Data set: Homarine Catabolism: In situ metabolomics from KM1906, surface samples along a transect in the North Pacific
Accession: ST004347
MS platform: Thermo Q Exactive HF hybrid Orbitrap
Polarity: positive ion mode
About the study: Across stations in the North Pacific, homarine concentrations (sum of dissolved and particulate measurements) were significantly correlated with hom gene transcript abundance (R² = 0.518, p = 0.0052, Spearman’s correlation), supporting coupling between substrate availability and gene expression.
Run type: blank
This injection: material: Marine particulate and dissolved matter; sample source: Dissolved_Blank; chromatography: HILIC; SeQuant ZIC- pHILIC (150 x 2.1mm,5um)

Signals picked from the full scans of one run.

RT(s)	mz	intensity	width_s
661	138.055	2.1e4	42
661	191.111	1.7e4	10
663	132.077	3.8e4	65
663	177.030	3.4e4	18
663	227.289	2.2e4	35
663	366.373	1.8e4	7
663	106.052	1.7e4	9
664	233.056	4.1e4	19
664	249.013	2.1e4	19
664	197.096	1.7e4	13
665	242.045	2.0e4	15
665	310.071	1.7e4	13
665	85.052	1.6e4	63
666	234.040	4.4e4	19
666	195.029	1.8e4	18
667	196.061	6.4e4	21
667	143.011	1.7e4	6
668	174.113	1.6e4	18
670	301.885	1.8e4	27
670	129.066	1.6e4	23
671	335.979	5.5e4	93
671	256.059	2.0e4	27
671	398.913	1.8e4	9
672	279.903	3.8e4	165
672	155.107	1.8e4	52
672	164.982	1.8e4	29
672	153.077	1.7e4	29
672	80.948	1.6e4	26
672	151.097	1.6e4	19
673	479.864	2.3e4	21
673	318.939	2.1e4	41
673	95.019	1.8e4	8
674	210.930	1.9e4	25
675	77.039	3.1e4	56
675	113.060	1.8e4	12
677	352.909	2.4e4	47
678	111.081	1.6e4	22
679	274.894	3.9e4	23
679	244.061	2.9e4	16
679	456.883	1.6e4	21
680	139.027	6.9e4	63
680	176.034	6.8e4	17
680	210.998	6.7e4	16
680	195.048	3.3e4	15
680	402.884	2.6e4	31
680	222.040	2.5e4	18
680	358.877	2.4e4	24
680	296.918	2.1e4	29
680	169.122	2.0e4	95
680	202.964	1.6e4	9
681	416.848	3.5e4	32
681	232.980	2.6e4	15
681	374.854	2.2e4	21
681	360.852	2.0e4	21
681	166.014	1.7e4	11
681	480.862	1.7e4	17
682	161.009	3.2e4	41
682	191.111	1.7e4	29
682	321.914	1.6e4	17
683	146.093	2.9e4	23
683	291.069	1.8e4	29
683	411.056	1.8e4	30
683	152.128	1.7e4	23
684	198.950	2.0e4	25
684	238.986	1.9e4	34
684	556.843	1.9e4	31
684	251.985	1.6e4	67
684	83.086	2.2e4	43
684	217.004	2.1e4	14
686	95.061	1.2e5	36
686	89.108	1.1e5	36
686	95.025	8.9e4	313
686	91.051	4.2e4	11
686	234.134	2.3e4	20
686	318.896	2.1e4	27
686	170.154	1.9e4	24
686	73.040	1.7e4	25
687	96.045	7.0e4	23
687	96.056	5.6e4	18
687	120.056	5.1e4	14
687	85.051	4.2e4	15
687	69.045	3.7e4	26
687	159.022	2.6e4	6
687	108.081	2.1e4	250
687	70.041	2.0e4	18
687	142.948	1.8e4	9
687	109.076	1.6e4	25
688	107.061	2.9e4	17
688	148.112	2.3e4	45
688	97.051	2.0e4	20
688	261.144	1.9e4	114
688	304.900	1.8e4	30
688	230.175	1.7e4	29
688	102.067	1.6e4	6
688	360.181	1.6e4	26
689	60.058	4.4e4	7
689	174.055	1.7e4	60
690	382.130	3.6e4	51
690	210.040	3.2e4	17
690	166.065	2.8e4	74
690	634.967	2.5e4	18
690	322.867	2.1e4	35
690	153.077	1.9e4	8
690	121.076	1.9e4	17
690	131.163	1.9e4	27
690	155.043	1.9e4	17
690	98.061	1.7e4	10
691	314.887	2.3e4	28
691	136.062	2.0e4	20
691	239.128	1.9e4	21
691	329.280	1.7e4	25
691	143.011	1.7e4	23
692	144.081	2.8e4	10
692	375.116	1.8e4	69
692	229.199	1.6e4	8
693	135.067	2.0e4	16
693	436.343	1.8e4	13
693	84.081	1.8e4	24
693	771.051	1.7e4	7
694	103.062	9.1e4	32
694	430.996	6.7e4	13
694	101.116	3.9e4	31
694	415.018	3.1e4	17
694	125.082	2.2e4	20
694	161.129	2.1e4	59
694	133.061	1.9e4	41
694	164.107	1.6e4	9
694	186.197	1.6e4	8
695	352.059	1.0e5	11
695	419.002	1.0e5	15
695	432.030	9.1e4	13
695	727.087	5.7e4	7
695	74.061	5.3e4	295
695	705.105	4.1e4	6
695	530.993	4.0e4	16
695	416.051	3.4e4	15
695	564.985	3.0e4	5
695	749.068	3.0e4	7
695	570.985	2.5e4	15
695	178.123	2.5e4	17
695	496.979	2.2e4	18
695	369.135	2.2e4	16
695	73.085	1.8e4	34
695	252.144	1.6e4	7
695	260.056	1.6e4	19
696	509.011	4.3e4	14
696	374.041	3.2e4	13
696	103.051	3.1e4	18
696	412.994	3.0e4	12
696	86.097	2.8e4	19
696	391.012	2.7e4	16
696	556.989	2.0e4	14
696	473.056	1.8e4	13
696	294.877	1.8e4	33
696	127.087	1.8e4	78
696	105.034	1.6e4	46
696	168.029	1.1e5	18
696	105.043	6.7e4	120
696	227.290	2.1e4	33
696	100.040	1.7e4	38
696	246.099	1.6e4	10
697	99.056	8.7e4	166
697	179.064	2.2e4	37
697	652.934	2.0e4	5
697	165.068	1.6e4	9
698	117.066	5.6e4	16
698	352.909	2.1e4	45
698	252.046	2.1e4	66
699	182.045	6.1e4	25
699	90.056	4.4e4	15
699	126.053	1.7e4	47
700	340.349	1.6e4	11
701	97.085	1.7e4	52
702	153.091	1.7e4	116
702	244.061	1.7e4	24
703	129.066	5.7e4	18
705	318.896	2.0e4	10
705	151.097	1.9e4	51
706	183.040	9.5e4	14
706	92.071	2.0e4	33
706	556.843	1.9e4	42
707	106.050	5.7e4	18
707	140.126	2.1e4	122
707	115.051	2.0e4	29
707	138.055	1.9e4	23
707	195.122	1.8e4	34
708	125.071	1.2e5	70
708	280.900	3.9e4	77
708	334.090	2.2e4	27
708	436.343	1.9e4	27
708	170.154	1.8e4	17
709	365.106	1.2e5	83
709	89.108	9.6e4	150
709	354.099	3.5e4	88
709	374.854	2.3e4	39
709	152.128	1.9e4	29
709	133.061	1.8e4	17
710	268.250	3.7e4	114
710	150.014	3.5e4	16
710	222.040	2.4e4	16
